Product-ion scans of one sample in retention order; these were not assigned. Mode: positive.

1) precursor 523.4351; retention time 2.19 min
59.063 ... 114 | 104.109 ... 277 | 105.115 ... 72 | 125.004 ... 89 |
184.073 ... 808 | 185.077 ... 162 | 463.297 ... 109 | 505.352 ... 342 |
505.424 ... 269 | 523.429 ... 999

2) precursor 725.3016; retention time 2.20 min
116.968 ... 100 | 134.980 ... 39 | 195.037 ... 999 | 531.261 ... 39 |
725.300 ... 699

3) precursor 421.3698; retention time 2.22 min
59.060 ... 135 | 89.062 ... 242 | 133.085 ... 122 | 198.984 ... 50 |
239.151 ... 999 | 256.962 ... 113 | 256.997 ... 254 | 314.005 ... 125 |
338.965 ... 194 | 421.364 ... 145

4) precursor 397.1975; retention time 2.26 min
101.061 ... 82 | 119.087 ... 496 | 149.022 ... 196 | 150.032 ... 83 |
277.016 ... 181 | 295.191 ... 233 | 296.200 ... 999 | 314.215 ... 241 |
380.214 ... 79 | 380.328 ... 119

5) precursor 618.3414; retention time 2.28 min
88.076 ... 93 | 119.084 ... 76 | 195.030 ... 36 | 397.197 ... 90 |
411.175 ... 63 | 498.292 ... 29 | 531.271 ... 285 | 558.401 ... 31 |
558.443 ... 50 | 618.341 ... 999

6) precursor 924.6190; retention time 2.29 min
195.123 ... 250 | 217.026 ... 48 | 377.324 ... 820 | 394.350 ... 999 |
411.059 ... 50 | 412.054 ... 30 | 531.267 ... 86 | 924.617 ... 91

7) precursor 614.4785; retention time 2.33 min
133.090 ... 38 | 177.111 ... 40 | 415.253 ... 145 | 554.253 ... 52 |
554.445 ... 36 | 561.479 ... 144 | 573.419 ... 117 | 579.488 ... 287 |
597.503 ... 175 | 614.484 ... 999

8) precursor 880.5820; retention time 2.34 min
151.096 ... 47 | 263.134 ... 46 | 350.325 ... 128 | 397.203 ... 45 |
411.189 ... 56 | 531.272 ... 999 | 548.288 ... 120 | 548.312 ... 194 |
624.045 ... 38 | 820.554 ... 95

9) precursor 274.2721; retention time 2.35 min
83.088 ... 227 | 106.094 ... 128 | 221.154 ... 741 | 239.160 ... 578 |
257.136 ... 999 | 257.262 ... 400

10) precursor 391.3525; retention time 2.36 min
59.063 ... 505 | 116.970 ... 64 | 149.025 ... 560 | 167.035 ... 114 |
195.040 ... 72 | 196.035 ... 62 | 197.044 ... 173 | 295.208 ... 127 |
373.313 ... 43 | 391.354 ... 999

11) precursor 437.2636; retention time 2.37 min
59.064 ... 186 | 295.194 ... 564 | 313.199 ... 97 | 336.215 ... 130 |
355.210 ... 91 | 373.244 ... 62 | 377.199 ... 999 | 395.207 ... 103 |
402.284 ... 117 | 420.295 ... 113

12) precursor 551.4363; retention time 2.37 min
119.084 ... 203 | 120.090 ... 114 | 238.163 ... 119 | 279.117 ... 85 |
295.194 ... 999 | 313.205 ... 199 | 414.196 ... 104 | 491.224 ... 197 |
534.290 ... 756 | 551.431 ... 674

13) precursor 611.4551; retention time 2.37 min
295.195 ... 999 | 313.203 ... 288 | 355.220 ... 291 | 491.228 ... 77 |
551.438 ... 756 | 558.462 ... 120 | 569.440 ... 145 | 576.438 ... 52 |
576.465 ... 122 | 594.492 ... 91

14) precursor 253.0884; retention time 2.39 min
59.063 ... 378 | 88.938 ... 33 | 116.969 ... 674 | 134.978 ... 53 |
195.037 ... 999 | 253.092 ... 93

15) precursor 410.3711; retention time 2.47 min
59.063 ... 705 | 149.023 ... 919 | 167.035 ... 125 | 217.016 ... 103 |
261.150 ... 121 | 279.157 ... 98 | 393.228 ... 194 | 393.241 ... 140 |
393.322 ... 99 | 410.374 ... 999

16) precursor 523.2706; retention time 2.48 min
59.062 ... 162 | 104.112 ... 32 | 184.073 ... 79 | 235.147 ... 51 |
403.203 ... 90 | 403.229 ... 64 | 463.259 ... 26 | 505.344 ... 30 |
505.422 ... 91 | 523.273 ... 999

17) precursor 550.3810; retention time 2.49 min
119.087 ... 345 | 184.073 ... 344 | 195.036 ... 90 | 237.163 ... 136 |
309.135 ... 124 | 399.208 ... 86 | 413.206 ... 68 | 490.297 ... 59 |
533.285 ... 972 | 550.380 ... 999

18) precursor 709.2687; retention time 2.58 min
232.982 ... 51 | 324.909 ... 133 | 427.011 ... 942 | 445.019 ... 183 |
709.269 ... 999

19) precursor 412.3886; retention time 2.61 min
59.063 ... 404 | 100.114 ... 164 | 150.030 ... 96 | 217.020 ... 748 |
218.021 ... 811 | 232.982 ... 185 | 293.005 ... 187 | 327.224 ... 102 |
352.324 ... 94 | 412.388 ... 999

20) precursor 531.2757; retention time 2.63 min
119.086 ... 419 | 133.065 ... 72 | 195.033 ... 21 | 237.162 ... 25 |
261.113 ... 21 | 263.129 ... 106 | 307.117 ... 46 | 397.203 ... 69 |
411.177 ... 36 | 531.270 ... 999

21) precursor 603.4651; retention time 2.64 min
59.062 ... 40 | 321.210 ... 999 | 339.221 ... 199 | 395.180 ... 48 |
413.191 ... 38 | 543.183 ... 33 | 603.465 ... 875

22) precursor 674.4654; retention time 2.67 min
267.123 ... 274 | 323.184 ... 389 | 415.178 ... 235 | 433.184 ... 223 |
471.235 ... 235 | 489.247 ... 331 | 527.298 ... 414 | 545.309 ... 617 |
601.370 ... 286 | 674.456 ... 999

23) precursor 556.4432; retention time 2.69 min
133.085 ... 148 | 177.114 ... 143 | 266.996 ... 127 | 357.066 ... 166 |
371.114 ... 119 | 371.226 ... 353 | 373.099 ... 270 | 539.422 ... 106 |
539.438 ... 249 | 556.443 ... 999

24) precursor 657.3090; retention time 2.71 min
527.184 ... 37 | 528.187 ... 56 | 581.244 ... 62 | 582.246 ... 47 |
583.246 ... 119 | 584.249 ... 341 | 637.303 ... 157 | 638.307 ... 129 |
639.308 ... 50 | 640.313 ... 999

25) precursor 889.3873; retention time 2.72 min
59.063 ... 65 | 195.036 ... 306 | 253.089 ... 999 | 695.356 ... 284 |
831.330 ... 39 | 889.387 ... 249

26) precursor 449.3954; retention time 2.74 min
59.063 ... 999 | 388.981 ... 128 | 413.340 ... 264 | 414.327 ... 265 |
414.348 ... 132 | 414.374 ... 463 | 432.374 ... 270

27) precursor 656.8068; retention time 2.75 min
526.177 ... 39 | 527.186 ... 96 | 581.239 ... 107 | 582.246 ... 103 |
583.249 ... 427 | 637.305 ... 277 | 639.311 ... 999 | 640.310 ... 161 |
654.334 ... 48 | 656.810 ... 56

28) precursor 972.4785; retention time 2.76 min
581.241 ... 151 | 637.304 ... 999 | 654.329 ... 245 | 972.483 ... 135

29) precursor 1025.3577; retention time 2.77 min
195.036 ... 714 | 371.056 ... 866 | 389.065 ... 999 | 581.240 ... 158 |
637.274 ... 77 | 637.318 ... 210 | 659.281 ... 45 | 695.358 ... 306 |
831.329 ... 147 | 1025.364 ... 138

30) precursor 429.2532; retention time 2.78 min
295.194 ... 999 | 313.204 ... 207 | 369.228 ... 116 | 429.251 ... 861

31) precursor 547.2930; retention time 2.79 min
217.017 ... 999 | 353.267 ... 118 | 547.298 ... 263

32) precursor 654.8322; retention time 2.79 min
337.023 ... 56 | 393.085 ... 54 | 525.180 ... 163 | 526.183 ... 33 |
581.242 ... 545 | 582.245 ... 184 | 637.304 ... 999 | 638.308 ... 486

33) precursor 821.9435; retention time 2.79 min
353.270 ... 120 | 581.243 ... 277 | 637.307 ... 864 | 648.305 ... 49 |
654.316 ... 58 | 654.335 ... 80 | 654.361 ... 70 | 656.811 ... 270 |
659.285 ... 999 | 660.273 ... 39

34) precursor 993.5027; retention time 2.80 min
637.307 ... 786 | 638.311 ... 655 | 654.330 ... 265 | 659.284 ... 999 |
660.293 ... 200 | 661.293 ... 367 | 662.296 ... 400 | 663.308 ... 267 |
695.353 ... 889 | 696.357 ... 205

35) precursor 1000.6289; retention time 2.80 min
151.098 ... 292 | 347.313 ... 546 | 347.344 ... 30 | 364.342 ... 999 |
940.478 ... 49

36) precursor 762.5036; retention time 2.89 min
295.193 ... 164 | 313.203 ... 27 | 369.233 ... 67 | 387.246 ... 31 |
432.225 ... 656 | 450.236 ... 32 | 607.465 ... 21 | 699.510 ... 68 |
700.510 ... 79 | 762.503 ... 999

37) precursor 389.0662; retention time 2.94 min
116.968 ... 286 | 134.980 ... 35 | 195.036 ... 999 | 371.056 ... 201 |
389.069 ... 57

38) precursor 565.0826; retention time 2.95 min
116.968 ... 31 | 195.036 ... 242 | 311.002 ... 58 | 329.007 ... 100 |
353.046 ... 40 | 371.053 ... 999 | 565.086 ... 117

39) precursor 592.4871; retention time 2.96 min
265.219 ... 49 | 279.234 ... 132 | 389.351 ... 54 | 401.342 ... 51 |
403.359 ... 108 | 521.431 ... 145 | 539.444 ... 253 | 557.459 ... 995 |
575.468 ... 999 | 592.487 ... 239

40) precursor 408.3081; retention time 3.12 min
81.020 ... 208 | 149.023 ... 136 | 164.107 ... 119 | 206.149 ... 113 |
221.173 ... 520 | 250.176 ... 989 | 266.171 ... 370 | 362.304 ... 246 |
406.291 ... 380 | 408.311 ... 999

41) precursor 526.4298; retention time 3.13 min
89.063 ... 87 | 133.087 ... 215 | 177.107 ... 25 | 177.112 ... 118 |
263.324 ... 31 | 327.201 ... 480 | 509.390 ... 85 | 509.408 ... 150 |
526.425 ... 999

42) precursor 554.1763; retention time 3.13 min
207.032 ... 116 | 223.065 ... 292 | 267.000 ... 242 | 281.049 ... 293 |
297.083 ... 76 | 355.070 ... 724 | 371.100 ... 999 | 519.141 ... 92 |
537.153 ... 143 | 554.177 ... 138

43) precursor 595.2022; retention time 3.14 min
59.064 ... 241 | 238.992 ... 84 | 401.191 ... 163 | 414.951 ... 55 |
559.470 ... 96 | 560.445 ... 32 | 560.469 ... 535 | 577.497 ... 163 |
578.479 ... 387 | 595.211 ... 999

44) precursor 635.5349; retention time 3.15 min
59.063 ... 146 | 178.095 ... 35 | 195.036 ... 27 | 237.086 ... 47 |
355.215 ... 234 | 373.226 ... 76 | 553.255 ... 190 | 555.428 ... 46 |
573.320 ... 63 | 635.531 ... 999

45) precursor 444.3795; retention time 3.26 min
59.063 ... 227 | 100.112 ... 172 | 309.212 ... 240 | 310.214 ... 734 |
323.224 ... 238 | 324.229 ... 999 | 328.222 ... 151 | 342.243 ... 165 |
384.250 ... 366 | 444.381 ... 274

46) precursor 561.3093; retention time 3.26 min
217.018 ... 999 | 367.280 ... 112 | 561.310 ... 255

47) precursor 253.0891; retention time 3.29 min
59.063 ... 377 | 116.968 ... 737 | 134.980 ... 49 | 152.987 ... 30 |
195.037 ... 999 | 253.091 ... 107

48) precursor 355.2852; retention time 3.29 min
59.063 ... 104 | 71.087 ... 29 | 81.068 ... 23 | 103.076 ... 17 |
229.042 ... 26 | 267.001 ... 83 | 355.290 ... 999

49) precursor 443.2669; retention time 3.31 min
309.210 ... 524 | 323.227 ... 999 | 324.233 ... 71 | 327.218 ... 66 |
341.237 ... 234 | 383.248 ... 305 | 401.257 ... 38 | 443.267 ... 789

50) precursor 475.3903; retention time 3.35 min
59.063 ... 411 | 148.998 ... 492 | 195.038 ... 66 | 251.045 ... 188 |
307.106 ... 317 | 327.294 ... 344 | 363.165 ... 91 | 387.170 ... 125 |
419.231 ... 65 | 475.384 ... 999

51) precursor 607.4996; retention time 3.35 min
217.015 ... 92 | 323.227 ... 935 | 341.237 ... 223 | 367.286 ... 50 |
413.259 ... 95 | 530.209 ... 31 | 547.243 ... 109 | 549.322 ... 67 |
549.351 ... 32 | 607.497 ... 999

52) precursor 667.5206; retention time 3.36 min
309.207 ... 245 | 323.225 ... 553 | 327.214 ... 38 | 341.239 ... 186 |
382.275 ... 21 | 383.246 ... 81 | 473.263 ... 31 | 607.495 ... 480 |
625.514 ... 24 | 667.514 ... 999

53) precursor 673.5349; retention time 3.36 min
195.041 ... 70 | 253.094 ... 90 | 317.191 ... 57 | 329.244 ... 999 |
367.284 ... 89 | 389.259 ... 90 | 613.428 ... 90 | 613.501 ... 56 |
615.340 ... 102 | 673.529 ... 973

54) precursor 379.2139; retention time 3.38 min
149.023 ... 649 | 149.036 ... 149 | 172.943 ... 181 | 214.951 ... 559 |
214.964 ... 345 | 217.019 ... 999 | 275.016 ... 101 | 275.074 ... 405 |
318.986 ... 272 | 379.211 ... 654

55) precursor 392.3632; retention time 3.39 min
59.063 ... 999 | 149.025 ... 302 | 150.027 ... 122 | 167.035 ... 46 |
197.045 ... 116 | 234.204 ... 155 | 271.941 ... 74 | 280.159 ... 67 |
351.310 ... 175 | 392.364 ... 373

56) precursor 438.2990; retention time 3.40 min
89.060 ... 43 | 113.001 ... 138 | 133.089 ... 62 | 169.027 ... 771 |
239.151 ... 269 | 253.262 ... 40 | 421.271 ... 999 | 421.355 ... 89 |
438.294 ... 122

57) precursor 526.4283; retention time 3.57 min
89.062 ... 57 | 133.086 ... 97 | 167.917 ... 22 | 177.111 ... 68 |
227.197 ... 26 | 327.199 ... 359 | 509.170 ... 22 | 509.408 ... 158 |
509.443 ... 32 | 526.431 ... 999

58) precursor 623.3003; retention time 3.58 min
59.063 ... 103 | 195.041 ... 32 | 323.228 ... 16 | 371.056 ... 256 |
429.120 ... 33 | 469.185 ... 15 | 561.270 ... 41 | 565.067 ... 52 |
565.114 ... 37 | 623.301 ... 999

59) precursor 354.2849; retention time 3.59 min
59.052 ... 153 | 59.062 ... 30 | 87.044 ... 97 | 103.075 ... 327 |
148.886 ... 56 | 175.135 ... 183 | 195.033 ... 29 | 233.986 ... 102 |
294.013 ... 142 | 354.282 ... 999

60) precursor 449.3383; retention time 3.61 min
59.062 ... 999 | 195.038 ... 130 | 255.004 ... 74 | 279.236 ... 36 |
342.311 ... 400 | 396.316 ... 68 | 414.329 ... 510 | 431.242 ... 36 |
432.336 ... 272 | 449.334 ... 884

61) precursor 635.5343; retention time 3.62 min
59.063 ... 219 | 277.015 ... 87 | 383.309 ... 130 | 501.284 ... 53 |
501.297 ... 75 | 519.263 ... 95 | 575.291 ... 80 | 600.417 ... 47 |
618.496 ... 47 | 635.533 ... 999

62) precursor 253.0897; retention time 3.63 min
59.063 ... 407 | 116.968 ... 667 | 134.979 ... 51 | 195.036 ... 999 |
253.088 ... 119

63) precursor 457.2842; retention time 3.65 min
323.227 ... 999 | 341.235 ... 211 | 396.986 ... 35 | 397.261 ... 160 |
457.283 ... 893

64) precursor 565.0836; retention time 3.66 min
116.968 ... 46 | 195.036 ... 300 | 268.954 ... 30 | 310.994 ... 61 |
329.004 ... 118 | 371.055 ... 999 | 565.079 ... 75

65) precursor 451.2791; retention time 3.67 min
59.062 ... 452 | 195.040 ... 100 | 390.948 ... 47 | 390.973 ... 142 |
416.327 ... 98 | 416.341 ... 49 | 434.349 ... 250 | 451.277 ... 999

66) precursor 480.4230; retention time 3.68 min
133.088 ... 137 | 223.072 ... 88 | 281.056 ... 131 | 286.310 ... 97 |
297.081 ... 128 | 406.232 ... 115 | 445.268 ... 159 | 463.281 ... 115 |
463.403 ... 999 | 480.428 ... 540

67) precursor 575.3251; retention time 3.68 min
217.018 ... 999 | 381.297 ... 102 | 575.326 ... 269

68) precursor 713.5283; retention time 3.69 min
59.064 ... 122 | 119.086 ... 131 | 120.089 ... 35 | 281.246 ... 16 |
558.941 ... 45 | 623.239 ... 24 | 653.200 ... 49 | 696.433 ... 75 |
696.461 ... 259 | 713.518 ... 999

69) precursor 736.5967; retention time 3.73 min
341.305 ... 362 | 342.308 ... 483 | 343.312 ... 285 | 359.315 ... 520 |
360.319 ... 703 | 361.322 ... 429 | 376.342 ... 279 | 377.344 ... 477 |
378.289 ... 935 | 557.444 ... 999

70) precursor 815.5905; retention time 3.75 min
323.224 ... 250 | 341.236 ... 52 | 397.263 ... 102 | 415.274 ... 66 |
457.284 ... 999 | 663.523 ... 99 | 681.530 ... 112 | 755.567 ... 450 |
815.590 ... 961

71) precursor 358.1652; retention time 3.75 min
152.063 ... 73 | 165.066 ... 61 | 228.096 ... 72 | 228.108 ... 36 |
341.094 ... 999

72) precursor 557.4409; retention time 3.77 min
131.001 ... 38 | 223.048 ... 60 | 245.158 ... 98 | 323.226 ... 223 |
341.239 ... 36 | 341.309 ... 31 | 378.290 ... 999 | 415.271 ... 130 |
557.444 ... 833

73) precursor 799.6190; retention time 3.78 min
175.049 ... 51 | 307.248 ... 40 | 399.293 ... 122 | 441.305 ... 999 |
647.533 ... 58 | 665.537 ... 62 | 665.563 ... 159 | 721.576 ... 47 |
739.594 ... 619 | 799.608 ... 592

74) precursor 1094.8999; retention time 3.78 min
359.316 ... 32 | 376.342 ... 32 | 378.290 ... 230 | 557.444 ... 999 |
736.599 ... 325 | 915.751 ... 72

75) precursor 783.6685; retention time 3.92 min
59.063 ... 77 | 184.074 ... 127 | 185.076 ... 13 | 195.036 ... 10 |
381.295 ... 38 | 382.299 ... 22 | 383.301 ... 18 | 395.075 ... 31 |
425.307 ... 28 | 783.660 ... 999

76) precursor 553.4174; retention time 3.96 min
59.063 ... 161 | 116.969 ... 21 | 195.037 ... 350 | 217.019 ... 45 |
323.227 ... 26 | 359.308 ... 22 | 457.278 ... 28 | 493.364 ... 20 |
517.457 ... 33 | 553.420 ... 999

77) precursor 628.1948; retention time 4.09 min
223.063 ... 259 | 266.999 ... 173 | 281.050 ... 184 | 297.085 ... 84 |
341.018 ... 189 | 355.070 ... 965 | 371.102 ... 999 | 429.088 ... 180 |
445.119 ... 244 | 628.194 ... 493

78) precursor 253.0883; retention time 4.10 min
59.063 ... 402 | 88.938 ... 36 | 116.968 ... 630 | 134.979 ... 59 |
195.037 ... 999 | 253.089 ... 113

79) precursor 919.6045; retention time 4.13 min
59.067 ... 47 | 195.037 ... 30 | 857.548 ... 46 | 919.612 ... 999

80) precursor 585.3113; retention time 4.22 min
116.968 ... 64 | 195.035 ... 999 | 423.304 ... 38 | 585.308 ... 199

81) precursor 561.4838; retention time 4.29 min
59.062 ... 25 | 165.166 ... 14 | 543.492 ... 51 | 561.491 ... 999

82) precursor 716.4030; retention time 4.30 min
119.090 ... 162 | 285.170 ... 113 | 421.204 ... 69 | 431.209 ... 35 |
431.228 ... 85 | 539.270 ... 78 | 563.284 ... 209 | 565.303 ... 449 |
699.369 ... 999 | 716.393 ... 720

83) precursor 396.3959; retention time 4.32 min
59.063 ... 523 | 101.060 ... 100 | 113.133 ... 51 | 149.023 ... 999 |
249.078 ... 128 | 261.147 ... 139 | 292.021 ... 56 | 379.212 ... 530 |
379.325 ... 73 | 396.394 ... 509

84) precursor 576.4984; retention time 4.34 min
137.134 ... 30 | 209.153 ... 41 | 279.232 ... 495 | 439.445 ... 59 |
447.342 ... 53 | 467.434 ... 38 | 523.451 ... 64 | 541.457 ... 145 |
559.473 ... 999 | 576.495 ... 616

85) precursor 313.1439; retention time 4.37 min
59.060 ... 46 | 65.041 ... 41 | 91.055 ... 935 | 121.027 ... 37 |
149.024 ... 999 | 205.086 ... 242 | 240.141 ... 41 | 295.217 ... 31 |
296.196 ... 128 | 313.142 ... 297

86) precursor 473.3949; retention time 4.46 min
59.063 ... 999 | 116.969 ... 68 | 195.038 ... 324 | 237.085 ... 131 |
279.097 ... 133 | 473.394 ... 966

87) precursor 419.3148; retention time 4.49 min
57.074 ... 149 | 71.087 ... 210 | 85.102 ... 237 | 149.022 ... 977 |
167.039 ... 166 | 251.046 ... 156 | 275.160 ... 301 | 293.176 ... 423 |
384.331 ... 163 | 419.313 ... 999

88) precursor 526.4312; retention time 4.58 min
89.062 ... 111 | 133.084 ... 150 | 186.996 ... 46 | 327.203 ... 405 |
420.272 ... 23 | 509.162 ... 25 | 509.201 ... 25 | 509.391 ... 108 |
509.426 ... 50 | 526.427 ... 999

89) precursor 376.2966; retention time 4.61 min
85.107 ... 30 | 256.965 ... 104 | 267.270 ... 171 | 341.246 ... 60 |
341.304 ... 281 | 341.318 ... 266 | 359.318 ... 337 | 374.255 ... 47 |
374.289 ... 111 | 376.291 ... 999

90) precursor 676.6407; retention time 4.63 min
303.306 ... 63 | 304.308 ... 61 | 321.316 ... 126 | 322.320 ... 120 |
338.343 ... 999 | 339.347 ... 983

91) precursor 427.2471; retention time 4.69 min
164.986 ... 111 | 179.001 ... 208 | 180.981 ... 39 | 194.995 ... 55 |
247.063 ... 89 | 261.079 ... 29 | 263.059 ... 25 | 265.075 ... 8 |
329.141 ... 17 | 427.252 ... 999

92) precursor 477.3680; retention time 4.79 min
59.063 ... 999 | 195.042 ... 86 | 417.161 ... 265 | 436.304 ... 77 |
460.281 ... 278

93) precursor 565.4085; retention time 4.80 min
215.144 ... 41 | 223.053 ... 228 | 271.206 ... 69 | 279.115 ... 145 |
335.178 ... 87 | 397.060 ... 49 | 413.325 ... 34 | 431.336 ... 37 |
453.124 ... 247 | 509.186 ... 999

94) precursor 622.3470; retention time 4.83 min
223.052 ... 188 | 279.115 ... 148 | 280.118 ... 126 | 336.181 ... 163 |
453.124 ... 136 | 454.126 ... 269 | 509.184 ... 361 | 510.188 ... 999 |
565.245 ... 122 | 566.249 ... 732

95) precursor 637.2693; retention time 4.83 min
335.181 ... 102 | 337.025 ... 85 | 453.134 ... 153 | 509.187 ... 136 |
525.187 ... 191 | 565.256 ... 209 | 581.253 ... 89 | 621.310 ... 999

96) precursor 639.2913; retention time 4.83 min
335.177 ... 62 | 336.181 ... 79 | 453.123 ... 69 | 454.125 ... 105 |
509.185 ... 171 | 510.188 ... 330 | 565.248 ... 75 | 566.250 ... 360 |
621.309 ... 60 | 622.310 ... 999

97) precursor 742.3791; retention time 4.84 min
122.083 ... 999 | 559.492 ... 33

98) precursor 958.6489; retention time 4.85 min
509.184 ... 90 | 565.249 ... 113 | 621.309 ... 999 | 958.639 ... 424

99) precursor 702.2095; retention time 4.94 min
184.074 ... 160 | 223.064 ... 141 | 281.051 ... 189 | 341.018 ... 299 |
355.069 ... 643 | 371.102 ... 595 | 429.088 ... 388 | 445.120 ... 415 |
643.291 ... 425 | 702.214 ... 999

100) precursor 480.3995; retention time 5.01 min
167.072 ... 84 | 385.341 ... 96 | 385.362 ... 57 | 399.362 ... 99 |
403.353 ... 229 | 417.374 ... 223 | 427.360 ... 128 | 445.369 ... 999 |
463.378 ... 715 | 480.402 ... 508

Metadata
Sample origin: Homo sapiens
Study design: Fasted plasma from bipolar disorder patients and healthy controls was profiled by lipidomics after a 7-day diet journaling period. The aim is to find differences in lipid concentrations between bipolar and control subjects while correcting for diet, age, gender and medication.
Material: fasted plasma
Clinical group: bipolar disorder (type I)
Method: positive mode QTOF
Title: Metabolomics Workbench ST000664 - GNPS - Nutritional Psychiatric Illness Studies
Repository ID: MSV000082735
